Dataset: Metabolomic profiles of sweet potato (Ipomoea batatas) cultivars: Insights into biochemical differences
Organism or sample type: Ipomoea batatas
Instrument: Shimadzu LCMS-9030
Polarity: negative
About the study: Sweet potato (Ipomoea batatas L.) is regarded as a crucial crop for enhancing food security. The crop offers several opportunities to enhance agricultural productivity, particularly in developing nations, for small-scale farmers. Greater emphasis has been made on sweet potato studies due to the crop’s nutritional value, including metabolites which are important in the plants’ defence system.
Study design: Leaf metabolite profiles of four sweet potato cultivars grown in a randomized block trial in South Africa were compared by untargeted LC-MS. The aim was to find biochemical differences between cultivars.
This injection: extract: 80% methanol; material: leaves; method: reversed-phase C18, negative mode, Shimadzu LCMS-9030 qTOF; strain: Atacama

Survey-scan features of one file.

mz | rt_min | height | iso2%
505.0071 | 0.85 | 1.1e3 | -
467.0509 | 0.86 | 1.8e3 | -
415.1464 | 0.86 | 1.5e3 | -
555.1159 | 0.86 | 1.3e3 | -
391.0678 | 0.86 | 1.3e3 | -
645.1893 | 0.86 | 1.5e3 | -
475.1674 | 0.88 | 1.2e3 | -
277.0926 | 0.89 | 1.5e3 | -
449.0945 | 0.91 | 1.4e3 | -
389.1188 | 0.91 | 1.3e3 | -
545.1269 | 0.91 | 1.3e3 | -
551.1634 | 0.91 | 1.1e3 | -
471.0772 | 0.91 | 1.8e3 | -
133.0503 | 0.91 | 1.7e3 | -
347.0984 | 0.92 | 1.2e3 | -
242.0673 | 0.92 | 1.2e3 | -
379.1066 | 0.93 | 1.9e3 | -
457.0683 | 0.93 | 1.5e3 | -
297.0981 | 0.93 | 1.2e3 | -
355.1251 | 0.94 | 2.1e3 | -
493.1574 | 0.94 | 1.1e3 | -
301.0934 | 0.94 | 2.4e3 | -
309.1191 | 0.94 | 2.2e3 | -
507.1413 | 0.94 | 1.4e3 | -
321.9630 | 0.94 | 1.2e3 | -
360.1022 | 0.95 | 1.8e3 | -
373.0760 | 0.95 | 1.5e3 | -
455.1020 | 0.96 | 1.5e3 | -
477.1265 | 0.96 | 1.3e3 | -
327.0223 | 0.97 | 1.1e3 | -
501.1470 | 0.98 | 3.2e3 | -
243.0520 | 0.98 | 1.6e3 | -
389.0501 | 0.98 | 1.2e3 | -
339.0935 | 0.98 | 2.0e3 | -
381.0138 | 0.98 | 3.2e3 | -
315.0725 | 0.99 | 2.5e3 | -
507.1365 | 0.99 | 1.6e3 | -
127.0033 | 1.00 | 1.8e3 | -
435.1187 | 1.01 | 1.2e3 | -
300.0211 | 1.01 | 1.1e3 | -
379.0528 | 1.02 | 1.5e3 | -
566.1247 | 1.03 | 2.3e3 | -
311.0776 | 1.03 | 2.0e3 | -
371.0623 | 1.04 | 1.7e3 | -
397.0625 | 1.04 | 2.1e3 | -
335.0549 | 1.04 | 1.4e3 | -
411.0786 | 1.05 | 2.6e3 | -
430.0927 | 1.05 | 2.2e3 | -
259.0437 | 1.06 | 1.7e3 | -
423.0581 | 1.06 | 1.5e3 | -
345.0835 | 1.07 | 2.6e3 | -
395.0294 | 1.07 | 2.3e3 | -
164.0715 | 1.10 | 1.7e3 | -
473.1310 | 1.12 | 1.6e3 | -
273.0021 | 1.13 | 4.4e3 | -
254.9915 | 1.13 | 1.3e3 | -
463.1101 | 1.15 | 2.6e3 | -
325.1141 | 1.15 | 1.7e3 | -
274.9996 | 1.15 | 1.9e3 | -
385.0990 | 1.18 | 1.1e3 | -
131.0345 | 1.19 | 1.8e3 | -
112.9853 | 1.19 | 1.1e3 | -
342.0912 | 1.21 | 1.2e3 | -
302.0601 | 1.23 | 3.0e3 | -
300.0811 | 1.27 | 1.0e3 | -
504.1449 | 1.28 | 1.5e3 | -
391.0654 | 1.28 | 1.4e3 | -
417.2000 | 1.28 | 1.1e3 | -
431.1195 | 1.29 | 2.4e3 | -
353.2226 | 1.31 | 1.5e3 | -
434.1028 | 1.31 | 2.1e3 | -
391.0444 | 1.34 | 3.9e3 | -
567.1338 | 1.35 | 1.1e3 | -
178.9925 | 1.35 | 3.0e3 | -
496.9984 | 1.35 | 1.2e3 | -
353.6518 | 1.35 | 1.1e3 | -
539.1180 | 1.37 | 1.1e3 | -
353.5536 | 1.37 | 1.5e3 | -
473.0401 | 1.38 | 3.1e3 | -
495.9954 | 1.38 | 2.8e3 | -
453.0576 | 1.38 | 1.1e3 | -
353.3295 | 1.39 | 1.3e3 | -
767.1225 | 1.39 | 1.3e3 | -
353.0209 | 1.40 | 1.4e3 | -
354.2552 | 1.40 | 1.1e3 | -
279.1087 | 1.43 | 1.4e3 | -
353.3640 | 1.43 | 1.1e3 | -
465.0669 | 1.43 | 2.8e3 | -
421.0729 | 1.44 | 3.8e3 | -
752.1516 | 1.44 | 1.2e3 | -
354.2320 | 1.45 | 1.5e3 | -
467.0513 | 1.45 | 1.2e3 | -
329.0878 | 1.46 | 1.4e3 | -
747.1443 | 1.47 | 1.3e3 | -
437.0415 | 1.47 | 2.3e3 | -
315.1087 | 1.47 | 1.4e3 | -
354.6898 | 1.47 | 1.1e3 | -
354.7468 | 1.48 | 1.5e3 | -
354.5877 | 1.48 | 1.2e3 | -
203.0827 | 1.48 | 1.2e3 | -
